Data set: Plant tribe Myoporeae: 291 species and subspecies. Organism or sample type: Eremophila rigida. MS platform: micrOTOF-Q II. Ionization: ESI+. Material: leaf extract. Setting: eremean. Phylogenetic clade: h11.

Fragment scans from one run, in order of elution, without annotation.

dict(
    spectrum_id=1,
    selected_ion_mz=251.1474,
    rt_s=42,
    peakList={
    70.0654: 56,
    72.0808: 999,
    84.0822: 89,
    84.9599: 179,
    97.0262: 78,
    138.0928: 61,
    140.9188: 60,
    143.9912: 81,
    190.1138: 53,
    198.1139: 291,
    199.1095: 68,
    216.1235: 381
}
)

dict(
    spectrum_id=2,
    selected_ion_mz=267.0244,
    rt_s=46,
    peakList={
    98.9752: 999,
    99.9785: 70,
    104.1066: 51,
    116.9834: 120,
    124.9885: 112,
    130.9996: 170,
    131.0285: 62,
    143.0075: 68,
    155.0047: 63,
    158.9943: 81,
    159.9960: 45,
    161.0119: 133,
    169.0145: 53,
    171.9750: 52,
    179.0230: 117,
    221.0405: 213,
    230.0428: 56,
    239.0444: 79
}
)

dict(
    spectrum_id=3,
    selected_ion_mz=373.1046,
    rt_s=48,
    peakList={
    85.0274: 215,
    97.0275: 75,
    127.0392: 101,
    145.0503: 82,
    156.0365: 108,
    162.0375: 77,
    171.0421: 77,
    183.0418: 66,
    192.0472: 743,
    194.0708: 187,
    201.0533: 999,
    202.0600: 481,
    210.0603: 84,
    221.0393: 142,
    239.0480: 89,
    281.0545: 260,
    282.0774: 520,
    283.0825: 73
}
)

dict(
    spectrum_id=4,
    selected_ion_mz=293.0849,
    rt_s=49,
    peakList={
    102.0143: 54,
    111.0218: 109,
    119.0205: 61,
    120.0261: 93,
    125.0149: 60,
    129.0303: 114,
    132.0244: 63,
    141.0312: 64,
    147.0299: 104,
    149.0276: 56,
    153.0326: 75,
    156.0376: 213,
    162.0344: 115,
    171.0417: 316,
    184.0527: 113,
    193.0534: 210,
    202.0600: 999,
    203.0602: 53
}
)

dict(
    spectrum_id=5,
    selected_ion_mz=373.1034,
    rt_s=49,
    peakList={
    85.0274: 120,
    97.0314: 65,
    127.0370: 80,
    141.0294: 60,
    156.0388: 82,
    162.0346: 75,
    171.0402: 116,
    192.0485: 704,
    193.0549: 93,
    194.0691: 238,
    201.0522: 999,
    202.0571: 365,
    210.0588: 99,
    221.0348: 99,
    239.0450: 85,
    281.0576: 334,
    282.0757: 466,
    283.0754: 71
}
)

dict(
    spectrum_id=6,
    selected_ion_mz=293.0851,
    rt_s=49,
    peakList={
    69.0316: 42,
    111.0200: 84,
    120.0249: 94,
    123.0196: 44,
    129.0281: 46,
    134.0247: 46,
    141.0319: 63,
    147.0305: 98,
    150.0316: 47,
    156.0354: 174,
    162.0331: 44,
    163.0419: 47,
    165.0380: 63,
    171.0435: 198,
    184.0484: 61,
    193.0533: 182,
    202.0600: 999,
    203.0602: 69
}
)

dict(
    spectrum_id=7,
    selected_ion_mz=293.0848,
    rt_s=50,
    peakList={
    111.0216: 77,
    120.0277: 125,
    125.0174: 83,
    129.0294: 85,
    134.0272: 67,
    138.0257: 72,
    141.0313: 72,
    147.0301: 82,
    150.0345: 71,
    156.0359: 221,
    162.0388: 57,
    171.0424: 216,
    175.0446: 60,
    184.0457: 88,
    193.0558: 193,
    202.0611: 999,
    203.0592: 74,
    221.0319: 67
}
)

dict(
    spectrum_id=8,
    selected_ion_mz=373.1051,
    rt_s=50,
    peakList={
    85.0289: 110,
    115.0364: 66,
    127.0417: 59,
    145.0510: 134,
    156.0384: 91,
    171.0366: 60,
    183.0436: 54,
    192.0472: 944,
    194.0689: 275,
    201.0520: 999,
    202.0602: 500,
    210.0573: 74,
    221.0312: 187,
    239.0419: 67,
    281.0565: 356,
    282.0773: 563,
    283.0815: 97,
    285.1185: 70
}
)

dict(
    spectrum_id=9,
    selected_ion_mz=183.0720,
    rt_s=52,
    peakList={
    61.0307: 78,
    66.9973: 61,
    69.0329: 999,
    71.0516: 73,
    73.0274: 85,
    81.0363: 86,
    83.0483: 343,
    85.0285: 348,
    87.0430: 123,
    95.0534: 48,
    99.0434: 179,
    111.0445: 73,
    119.0487: 49,
    124.0570: 61,
    151.0339: 43
}
)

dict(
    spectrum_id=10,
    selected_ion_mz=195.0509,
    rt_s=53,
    peakList={
    77.0389: 367,
    78.0416: 79,
    79.0536: 155,
    81.0336: 81,
    81.0699: 180,
    91.0549: 320,
    93.0701: 335,
    95.0465: 97,
    103.0544: 178,
    105.0407: 74,
    105.0654: 48,
    107.0496: 46,
    121.0649: 999,
    122.0650: 95,
    131.0478: 98,
    133.0719: 48,
    149.0579: 291,
    150.0670: 56
}
)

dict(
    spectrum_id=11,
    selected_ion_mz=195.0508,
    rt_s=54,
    peakList={
    77.0384: 406,
    78.0409: 54,
    79.0520: 121,
    81.0327: 91,
    81.0694: 122,
    91.0553: 342,
    92.0603: 35,
    93.0700: 337,
    95.0506: 54,
    103.0540: 223,
    105.0427: 73,
    105.0683: 80,
    107.0500: 31,
    121.0647: 999,
    122.0676: 50,
    131.0482: 68,
    149.0608: 169,
    177.0560: 33
}
)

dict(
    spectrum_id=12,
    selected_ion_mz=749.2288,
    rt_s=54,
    peakList={
    149.0602: 76,
    167.0731: 50,
    177.0557: 74,
    195.0650: 999,
    196.0706: 116,
    197.0762: 31,
    213.0765: 688,
    214.0827: 63
}
)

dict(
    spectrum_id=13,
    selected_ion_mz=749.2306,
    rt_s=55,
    peakList={
    149.0595: 90,
    167.0722: 49,
    177.0542: 121,
    195.0652: 999,
    196.0713: 90,
    213.0765: 887,
    214.0796: 86,
    357.1220: 49,
    375.1297: 38
}
)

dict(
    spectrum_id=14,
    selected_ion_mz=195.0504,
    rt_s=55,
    peakList={
    77.0379: 496,
    78.0441: 35,
    79.0541: 99,
    81.0318: 111,
    81.0693: 185,
    91.0542: 557,
    92.0601: 55,
    93.0699: 340,
    95.0470: 42,
    103.0553: 324,
    105.0433: 92,
    105.0740: 57,
    107.0500: 61,
    121.0661: 999,
    122.0682: 86,
    131.0491: 107,
    149.0586: 177,
    159.0408: 40
}
)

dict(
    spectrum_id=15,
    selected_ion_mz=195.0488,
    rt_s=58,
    peakList={
    77.0396: 357,
    79.0539: 164,
    81.0323: 85,
    81.0701: 98,
    83.0480: 144,
    91.0536: 658,
    93.0694: 465,
    94.0712: 58,
    95.0488: 55,
    101.0583: 118,
    103.0546: 270,
    105.0450: 111,
    119.0462: 50,
    121.0645: 999,
    122.0646: 51,
    131.0471: 210,
    149.0624: 140,
    150.0619: 48
}
)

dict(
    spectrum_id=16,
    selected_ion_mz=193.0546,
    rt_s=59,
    peakList={
    65.0375: 66,
    68.9982: 117,
    71.0147: 61,
    73.0666: 91,
    77.0384: 443,
    79.0530: 136,
    81.0703: 168,
    83.0496: 550,
    87.0072: 75,
    91.0545: 492,
    93.0697: 274,
    101.0601: 333,
    103.0537: 252,
    111.0428: 232,
    121.0643: 999,
    129.0556: 214,
    131.0488: 78,
    149.0603: 187
}
)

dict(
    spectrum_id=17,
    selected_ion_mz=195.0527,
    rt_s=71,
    peakList={
    77.0371: 518,
    78.0431: 101,
    79.0559: 53,
    91.0543: 583,
    93.0696: 312,
    95.0494: 95,
    103.0549: 214,
    121.0638: 999,
    122.0690: 113,
    135.0435: 59,
    149.0600: 210
}
)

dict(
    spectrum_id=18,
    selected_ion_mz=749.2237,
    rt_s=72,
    peakList={
    149.0599: 176,
    163.0591: 31,
    167.0711: 97,
    168.0689: 34,
    177.0543: 92,
    195.0660: 999,
    196.0635: 61,
    197.0708: 38,
    213.0742: 719,
    214.0773: 88,
    339.1018: 36,
    375.1237: 49
}
)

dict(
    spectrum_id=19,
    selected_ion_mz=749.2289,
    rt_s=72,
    peakList={
    149.0580: 81,
    167.0698: 80,
    177.0565: 136,
    195.0661: 999,
    196.0696: 145,
    213.0769: 920,
    214.0819: 103,
    325.1219: 34,
    357.1135: 56
}
)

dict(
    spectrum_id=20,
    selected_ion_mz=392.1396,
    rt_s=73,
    peakList={
    71.0477: 48,
    85.0309: 53,
    121.0668: 81,
    127.0399: 49,
    139.0334: 63,
    145.0471: 51,
    149.0606: 999,
    150.0644: 125,
    167.0703: 117,
    177.0556: 608,
    178.0598: 171,
    179.0724: 52,
    195.0659: 377,
    196.0642: 91,
    197.0164: 52,
    353.0585: 58
}
)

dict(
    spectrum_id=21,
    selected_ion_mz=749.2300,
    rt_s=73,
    peakList={
    149.0603: 67,
    167.0686: 38,
    177.0569: 126,
    195.0653: 999,
    196.0705: 152,
    213.0757: 946,
    214.0827: 85,
    339.0992: 32,
    375.1390: 50
}
)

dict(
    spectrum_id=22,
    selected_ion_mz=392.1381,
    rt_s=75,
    peakList={
    79.0525: 35,
    85.0308: 41,
    121.0642: 139,
    149.0599: 999,
    149.1421: 35,
    150.0658: 78,
    151.0748: 36,
    163.0576: 45,
    167.0719: 166,
    168.0763: 35,
    177.0540: 460,
    178.0639: 56,
    179.0636: 35,
    195.0661: 545,
    196.0736: 99,
    213.0772: 54,
    215.1073: 42,
    236.0786: 38
}
)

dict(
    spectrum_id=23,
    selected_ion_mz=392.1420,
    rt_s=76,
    peakList={
    85.0294: 40,
    105.0693: 60,
    121.0642: 182,
    133.0725: 40,
    145.0553: 47,
    149.0612: 999,
    150.0683: 131,
    159.0442: 99,
    167.0714: 243,
    177.0536: 465,
    178.0564: 43,
    179.0717: 32,
    195.0673: 641,
    196.0647: 44,
    213.0882: 42,
    215.0855: 40
}
)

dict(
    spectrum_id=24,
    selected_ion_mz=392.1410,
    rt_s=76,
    peakList={
    85.0275: 63,
    121.0658: 166,
    133.0629: 51,
    149.0586: 999,
    150.0674: 65,
    159.0536: 51,
    167.0746: 221,
    177.0553: 603,
    178.0548: 89,
    179.0679: 40,
    195.0653: 481,
    196.0632: 48,
    213.0775: 46
}
)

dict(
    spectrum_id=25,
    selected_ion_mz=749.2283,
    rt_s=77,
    peakList={
    149.0590: 80,
    167.0678: 81,
    177.0559: 114,
    195.0647: 999,
    196.0705: 95,
    213.0759: 817,
    214.0782: 121,
    325.1180: 33,
    357.1185: 55,
    375.1267: 31
}
)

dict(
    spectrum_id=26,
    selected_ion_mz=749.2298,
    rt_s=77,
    peakList={
    149.0587: 124,
    163.0659: 43,
    167.0692: 89,
    177.0539: 99,
    195.0654: 999,
    196.0702: 110,
    213.0761: 792,
    214.0784: 74,
    325.1134: 33,
    357.1177: 34
}
)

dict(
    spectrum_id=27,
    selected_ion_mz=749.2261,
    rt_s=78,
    peakList={
    149.0593: 74,
    167.0712: 60,
    177.0541: 132,
    195.0641: 999,
    196.0700: 99,
    213.0758: 810,
    214.0796: 128,
    357.1255: 43
}
)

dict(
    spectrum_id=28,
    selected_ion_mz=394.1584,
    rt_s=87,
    peakList={
    81.0679: 85,
    105.0669: 65,
    109.0639: 68,
    129.0531: 67,
    135.0811: 143,
    149.0751: 51,
    151.0800: 101,
    161.0560: 115,
    179.0700: 999,
    180.0774: 93,
    197.0765: 169,
    215.0895: 320,
    215.1511: 70,
    231.1263: 56
}
)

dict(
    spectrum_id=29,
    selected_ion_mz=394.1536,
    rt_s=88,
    peakList={
    65.0440: 60,
    69.0339: 58,
    85.0248: 126,
    109.0638: 100,
    133.0584: 53,
    135.0820: 202,
    149.0598: 65,
    151.0762: 152,
    152.0820: 63,
    161.0607: 154,
    168.1052: 72,
    169.0821: 96,
    179.0704: 999,
    180.0731: 132,
    197.0827: 297,
    215.0901: 316
}
)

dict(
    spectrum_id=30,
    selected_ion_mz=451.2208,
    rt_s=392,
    peakList={
    85.0271: 160,
    87.0540: 40,
    97.0279: 55,
    121.1176: 48,
    127.0380: 74,
    135.1150: 46,
    139.1095: 40,
    146.0495: 49,
    163.1072: 75,
    181.1086: 45,
    275.2007: 46,
    287.0539: 999,
    288.0575: 591,
    289.0679: 124,
    290.0678: 124,
    293.2159: 44
}
)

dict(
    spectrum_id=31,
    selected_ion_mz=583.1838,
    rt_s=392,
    peakList={
    175.0376: 92,
    179.0728: 81,
    197.0821: 81,
    207.0646: 999,
    208.0722: 154,
    209.0730: 53,
    351.1093: 100,
    369.1182: 198,
    370.1721: 84,
    391.2450: 52,
    575.2140: 49
}
)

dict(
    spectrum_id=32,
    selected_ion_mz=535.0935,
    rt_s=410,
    peakList={
    81.0324: 56,
    85.0241: 107,
    97.0555: 49,
    109.0273: 140,
    127.0393: 172,
    159.0256: 102,
    159.0505: 117,
    207.1782: 66,
    231.0470: 96,
    275.2040: 59,
    287.0556: 999,
    288.0577: 120,
    289.0767: 57,
    390.1347: 54
}
)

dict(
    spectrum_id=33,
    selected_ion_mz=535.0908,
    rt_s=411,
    peakList={
    69.0359: 49,
    85.0269: 111,
    99.0450: 33,
    105.0196: 41,
    109.0271: 151,
    127.0403: 186,
    145.0506: 90,
    159.0275: 65,
    231.0503: 44,
    287.0551: 999,
    288.0573: 218,
    289.0623: 31
}
)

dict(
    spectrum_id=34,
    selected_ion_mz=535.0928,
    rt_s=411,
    peakList={
    85.0286: 78,
    87.0051: 41,
    97.0270: 40,
    99.0430: 41,
    105.0174: 34,
    109.0298: 77,
    127.0375: 222,
    145.0496: 76,
    159.0296: 100,
    231.0496: 33,
    287.0545: 999,
    288.0564: 177,
    289.0606: 44
}
)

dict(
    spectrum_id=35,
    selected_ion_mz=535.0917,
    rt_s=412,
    peakList={
    85.0298: 97,
    97.0299: 44,
    105.0192: 54,
    109.0304: 81,
    127.0399: 194,
    145.0493: 49,
    159.0291: 90,
    231.0459: 47,
    287.0552: 999,
    288.0611: 180
}
)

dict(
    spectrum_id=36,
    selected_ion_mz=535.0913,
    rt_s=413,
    peakList={
    69.0329: 32,
    85.0275: 133,
    105.0189: 31,
    109.0289: 96,
    127.0396: 145,
    145.0470: 97,
    159.0309: 72,
    231.0478: 51,
    287.0544: 999,
    288.0575: 185
}
)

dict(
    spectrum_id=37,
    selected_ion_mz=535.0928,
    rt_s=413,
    peakList={
    81.0339: 37,
    85.0278: 95,
    99.0443: 47,
    109.0274: 98,
    127.0388: 170,
    145.0481: 58,
    147.0290: 37,
    159.0291: 86,
    231.0539: 57,
    287.0552: 999,
    288.0592: 154,
    289.0568: 40
}
)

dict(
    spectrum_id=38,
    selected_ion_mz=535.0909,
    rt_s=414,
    peakList={
    85.0288: 69,
    97.0270: 33,
    99.0440: 32,
    105.0180: 48,
    109.0287: 76,
    127.0394: 129,
    145.0495: 48,
    159.0302: 62,
    287.0540: 999,
    288.0600: 163
}
)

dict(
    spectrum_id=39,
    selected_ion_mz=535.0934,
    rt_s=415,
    peakList={
    81.0357: 38,
    85.0285: 119,
    87.0081: 34,
    105.0178: 49,
    109.0283: 91,
    127.0392: 199,
    145.0495: 54,
    159.0294: 46,
    231.0491: 37,
    287.0552: 999,
    288.0587: 177
}
)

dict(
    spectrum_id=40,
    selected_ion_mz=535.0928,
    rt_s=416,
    peakList={
    85.0292: 86,
    105.0180: 43,
    109.0288: 57,
    127.0393: 165,
    145.0507: 57,
    159.0294: 78,
    231.0513: 33,
    287.0552: 999,
    288.0591: 120
}
)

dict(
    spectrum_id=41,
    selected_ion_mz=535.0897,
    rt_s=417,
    peakList={
    85.0284: 89,
    99.0435: 36,
    105.0189: 36,
    109.0271: 74,
    127.0405: 155,
    145.0489: 63,
    159.0274: 81,
    287.0545: 999,
    288.0593: 163
}
)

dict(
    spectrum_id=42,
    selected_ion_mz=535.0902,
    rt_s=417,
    peakList={
    85.0284: 88,
    97.0280: 32,
    105.0175: 32,
    109.0296: 62,
    127.0393: 170,
    145.0484: 55,
    159.0298: 62,
    231.0492: 44,
    287.0542: 999,
    288.0576: 155
}
)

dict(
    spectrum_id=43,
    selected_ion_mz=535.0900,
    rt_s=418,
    peakList={
    85.0289: 80,
    97.0277: 38,
    105.0186: 47,
    109.0291: 67,
    127.0387: 143,
    145.0484: 56,
    159.0276: 83,
    231.0498: 39,
    287.0548: 999,
    288.0604: 149
}
)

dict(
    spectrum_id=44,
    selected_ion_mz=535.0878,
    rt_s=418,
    peakList={
    85.0275: 102,
    97.0294: 31,
    105.0176: 48,
    109.0274: 73,
    127.0394: 175,
    145.0486: 69,
    159.0276: 84,
    287.0558: 999,
    288.0557: 184
}
)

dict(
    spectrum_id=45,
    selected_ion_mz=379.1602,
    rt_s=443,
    peakList={
    121.0616: 122,
    121.0963: 54,
    149.0582: 999,
    150.0589: 64,
    151.0692: 69,
    167.1018: 100,
    177.0554: 299,
    195.0651: 114,
    289.2230: 57
}
)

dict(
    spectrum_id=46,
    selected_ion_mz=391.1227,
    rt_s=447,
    peakList={
    71.0157: 71,
    99.0144: 68,
    145.0436: 108,
    149.0589: 93,
    151.0744: 87,
    163.0249: 55,
    177.0549: 999,
    178.0537: 259,
    179.0709: 134,
    195.0672: 179,
    197.0608: 61,
    205.0512: 63,
    205.0934: 71,
    232.0737: 64,
    241.0878: 59,
    281.2173: 55,
    289.1913: 53
}
)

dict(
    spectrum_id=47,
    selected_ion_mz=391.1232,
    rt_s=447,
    peakList={
    81.0698: 40,
    95.0533: 42,
    109.0689: 46,
    133.0651: 39,
    135.1009: 57,
    145.0258: 184,
    146.0227: 49,
    149.0602: 46,
    151.0729: 46,
    161.0573: 130,
    177.0533: 999,
    178.0569: 102,
    178.1004: 53,
    179.0694: 156,
    180.0728: 39,
    195.0639: 154,
    195.1016: 62,
    374.2957: 37
}
)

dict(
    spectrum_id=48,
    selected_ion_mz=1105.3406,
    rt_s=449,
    peakList={
    177.0548: 174,
    179.0698: 154,
    195.0652: 561,
    196.0702: 46,
    197.0800: 329,
    339.1075: 51,
    341.1210: 131,
    359.1245: 67,
    359.1715: 43,
    371.1133: 43,
    373.1309: 261,
    389.1292: 51,
    391.1373: 999,
    392.1457: 236,
    393.1467: 63,
    535.1963: 66,
    553.1902: 261,
    554.2010: 90
}
)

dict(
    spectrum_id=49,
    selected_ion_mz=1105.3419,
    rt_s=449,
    peakList={
    177.0557: 168,
    179.0692: 153,
    195.0658: 462,
    196.0684: 101,
    197.0807: 327,
    198.0820: 61,
    339.1037: 65,
    341.1253: 124,
    359.1375: 67,
    373.1284: 258,
    374.1339: 42,
    389.1166: 51,
    391.1393: 999,
    392.1436: 288,
    517.1733: 47,
    535.1833: 86,
    553.1931: 235,
    554.1887: 74
}
)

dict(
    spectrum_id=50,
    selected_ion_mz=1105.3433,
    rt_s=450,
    peakList={
    177.0534: 124,
    179.0730: 146,
    195.0653: 451,
    196.0664: 58,
    197.0805: 309,
    339.1078: 50,
    341.1247: 65,
    342.1310: 43,
    373.1286: 169,
    374.1283: 47,
    391.1372: 999,
    392.1382: 194,
    553.1908: 240,
    554.1936: 60
}
)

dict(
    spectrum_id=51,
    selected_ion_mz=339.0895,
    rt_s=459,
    peakList={
    97.0283: 106,
    138.1225: 53,
    145.0274: 207,
    147.0435: 64,
    159.1111: 54,
    164.0828: 68,
    168.0873: 59,
    175.0516: 108,
    175.1733: 69,
    177.0557: 999,
    178.0569: 120,
    182.0655: 53,
    225.1237: 53
}
)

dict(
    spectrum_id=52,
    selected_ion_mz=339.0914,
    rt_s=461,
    peakList={
    69.0385: 75,
    97.0302: 99,
    117.0280: 96,
    128.0445: 39,
    137.0574: 40,
    145.0271: 378,
    146.0297: 47,
    147.0398: 49,
    177.0557: 999,
    178.0583: 136
}
)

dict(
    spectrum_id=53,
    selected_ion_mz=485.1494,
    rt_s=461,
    peakList={
    71.0481: 157,
    85.0294: 234,
    97.0256: 71,
    99.0436: 50,
    103.0381: 60,
    129.0572: 118,
    145.0447: 49,
    177.0551: 999,
    178.0669: 69,
    287.0879: 61,
    322.1096: 47,
    323.1287: 46,
    337.1616: 47,
    339.0966: 143,
    339.1504: 84,
    340.1172: 76
}
)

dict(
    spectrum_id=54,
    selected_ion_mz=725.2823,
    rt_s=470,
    peakList={
    97.0284: 164,
    167.0368: 544,
    167.1272: 75,
    168.0365: 109,
    207.0630: 865,
    207.1323: 152,
    207.1745: 62,
    208.0647: 57,
    275.0896: 73,
    303.0891: 68,
    321.0973: 999,
    322.0980: 160,
    339.1053: 303,
    340.1064: 121,
    369.2115: 54
}
)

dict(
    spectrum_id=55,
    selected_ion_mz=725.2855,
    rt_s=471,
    peakList={
    97.0275: 160,
    149.0947: 64,
    155.0768: 54,
    167.0340: 712,
    167.1046: 66,
    168.0347: 75,
    207.0647: 999,
    207.1293: 143,
    208.0680: 146,
    225.1436: 68,
    275.1023: 178,
    303.0753: 58,
    321.0956: 653,
    322.1036: 99,
    339.1123: 380,
    340.0989: 61,
    369.1133: 63,
    395.2479: 39
}
)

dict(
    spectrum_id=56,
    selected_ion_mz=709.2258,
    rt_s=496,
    peakList={
    115.0316: 50,
    137.0590: 115,
    138.0520: 49,
    175.0385: 93,
    175.0734: 51,
    207.0634: 999,
    208.0638: 147,
    311.1293: 135,
    323.1332: 108,
    341.1402: 51,
    351.1046: 52,
    369.1119: 74,
    493.2600: 110,
    494.2529: 57,
    511.2723: 186,
    511.3345: 96,
    512.2600: 44,
    530.6746: 40
}
)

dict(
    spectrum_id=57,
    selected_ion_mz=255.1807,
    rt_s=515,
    peakList={
    81.0688: 154,
    85.0635: 594,
    95.0839: 185,
    105.0690: 168,
    107.0899: 141,
    109.1021: 117,
    119.0851: 200,
    121.1023: 155,
    125.0959: 114,
    133.0997: 122,
    135.1172: 204,
    159.1166: 999,
    160.1267: 115,
    161.1326: 502,
    175.1468: 162,
    177.1659: 233,
    201.1609: 360,
    219.1721: 157
}
)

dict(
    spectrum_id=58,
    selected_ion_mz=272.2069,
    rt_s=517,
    peakList={
    71.0470: 109,
    79.0523: 75,
    81.0681: 136,
    85.0650: 418,
    93.0711: 103,
    95.0866: 115,
    105.0691: 224,
    107.0845: 119,
    119.0886: 142,
    121.1022: 259,
    132.0877: 90,
    135.1153: 192,
    159.1159: 999,
    161.1321: 473,
    175.1467: 136,
    177.1588: 186,
    201.1630: 317,
    219.1802: 103
}
)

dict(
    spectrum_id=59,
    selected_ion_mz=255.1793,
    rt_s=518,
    peakList={
    71.0474: 108,
    85.0648: 773,
    93.0694: 161,
    95.0845: 380,
    105.0692: 370,
    106.0710: 97,
    107.0854: 274,
    109.1034: 141,
    119.0855: 339,
    121.0995: 211,
    133.1004: 212,
    135.1181: 259,
    145.0973: 103,
    159.1162: 999,
    161.1320: 714,
    175.1455: 219,
    177.1716: 107,
    201.1646: 306
}
)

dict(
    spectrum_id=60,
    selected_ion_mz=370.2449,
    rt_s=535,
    peakList={
    95.0481: 81,
    99.0463: 73,
    105.0651: 83,
    115.0767: 125,
    147.0818: 160,
    169.1183: 75,
    175.1516: 95,
    189.1093: 70,
    203.1517: 105,
    275.2009: 110,
    287.2014: 123,
    289.2142: 166,
    299.1958: 165,
    305.1959: 120,
    317.2176: 383,
    318.2132: 111,
    335.2225: 999,
    336.2231: 259
}
)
